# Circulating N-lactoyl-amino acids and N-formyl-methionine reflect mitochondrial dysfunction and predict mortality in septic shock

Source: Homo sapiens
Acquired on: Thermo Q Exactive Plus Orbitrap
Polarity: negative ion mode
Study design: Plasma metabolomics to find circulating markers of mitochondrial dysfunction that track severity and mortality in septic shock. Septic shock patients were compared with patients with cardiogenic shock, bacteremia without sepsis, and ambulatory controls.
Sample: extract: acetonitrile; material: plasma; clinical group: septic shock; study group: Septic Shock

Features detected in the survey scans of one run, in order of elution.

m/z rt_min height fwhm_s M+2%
157.062 5.36 1.5e5 5 -
125.900 5.36 7.9e4 7 -
253.057 5.38 3.1e5 4 -
247.023 5.38 2.9e5 9 -
590.995 5.38 2.1e5 6 -
145.051 5.38 9.9e4 8 -
141.067 5.40 3.7e5 5 -
236.861 5.40 3.6e5 4 -
334.838 5.40 1.7e5 6 -
114.936 5.40 8.8e4 22 -
92.975 5.40 5.3e4 7 -
129.092 5.40 5.0e4 5 -
371.119 5.42 4.8e5 4 -
171.066 5.42 3.5e5 7 -
369.071 5.42 1.7e5 6 -
127.077 5.42 1.7e5 7 -
448.847 5.42 1.3e5 6 -
309.050 5.42 1.3e5 5 -
254.891 5.42 7.5e4 6 -
124.040 5.42 6.9e4 26 -
106.041 5.42 6.7e4 11 -
181.072 5.44 1.2e6 5 -
143.035 5.44 1.1e6 3 -
337.054 5.44 6.9e5 6 -
343.074 5.44 4.4e5 6 -
200.033 5.44 3.7e5 6 -
244.113 5.44 2.0e5 6 -
168.991 5.44 1.7e5 6 -
435.031 5.44 1.6e5 9 -
392.938 5.44 1.1e5 13 -
215.104 5.44 1.0e5 5 -
742.777 5.44 6.5e4 5 -
376.906 5.44 5.5e4 7 -
134.036 5.44 5.3e4 5 -
546.824 5.44 5.3e4 5 -
277.033 5.46 6.3e5 10 -
490.857 5.46 6.2e5 14 -
97.977 5.46 5.1e5 5 -
187.001 5.46 4.3e5 14 -
397.172 5.46 4.1e5 5 -
238.994 5.46 3.8e5 14 -
190.011 5.46 3.2e5 7 -
233.007 5.46 2.6e5 7 -
492.856 5.46 2.4e5 14 -
435.127 5.46 2.1e5 5 -
532.925 5.46 1.7e5 9 -
217.012 5.46 1.7e5 10 -
338.969 5.46 1.4e5 8 -
240.952 5.46 1.3e5 12 -
387.010 5.46 1.2e5 5 -
283.054 5.46 1.1e5 5 -
394.859 5.46 1.1e5 5 -
199.038 5.46 9.5e4 8 -
258.945 5.46 8.4e4 13 -
340.927 5.46 8.1e4 10 -
113.001 5.46 7.5e4 9 -
110.025 5.46 5.4e4 7 -
492.837 5.46 5.3e4 6 -
506.888 5.48 1.3e6 13 -
212.957 5.48 1.2e6 16 -
686.811 5.48 7.9e5 12 -
108.013 5.48 7.1e5 5 -
336.971 5.48 6.8e5 12 -
588.834 5.48 5.9e5 13 51
205.989 5.48 5.7e5 5 -
550.878 5.48 4.8e5 13 38
744.854 5.48 4.2e5 8 -
434.948 5.48 4.0e5 6 -
784.788 5.48 3.6e5 12 51
356.940 5.48 3.5e5 12 -
132.947 5.48 3.1e5 15 -
338.929 5.48 3.0e5 12 -
433.907 5.48 2.8e5 10 -
173.082 5.48 2.7e5 5 -
217.119 5.48 2.2e5 5 -
160.968 5.48 2.1e5 17 -
746.852 5.48 2.0e5 8 -
214.956 5.48 1.8e5 15 -
552.895 5.48 1.8e5 9 -
436.906 5.48 1.6e5 10 -
882.766 5.48 1.6e5 9 -
606.864 5.48 1.3e5 13 -
690.809 5.48 1.3e5 7 -
842.829 5.48 1.2e5 8 -
134.944 5.48 1.1e5 15 -
510.885 5.48 9.7e4 8 -
353.604 5.48 8.0e4 6 -
101.061 5.50 1.0e6 26 -
452.902 5.50 7.0e5 13 -
353.145 5.50 3.5e5 5 -
290.088 5.50 3.4e5 6 -
454.919 5.50 3.3e5 10 -
354.925 5.50 3.2e5 13 -
423.982 5.50 3.0e5 5 -
187.109 5.50 2.7e5 6 -
650.852 5.50 1.8e5 10 -
143.970 5.50 1.8e5 15 -
884.761 5.50 1.1e5 10 -
436.946 5.50 9.2e4 9 -
844.828 5.50 8.8e4 8 -
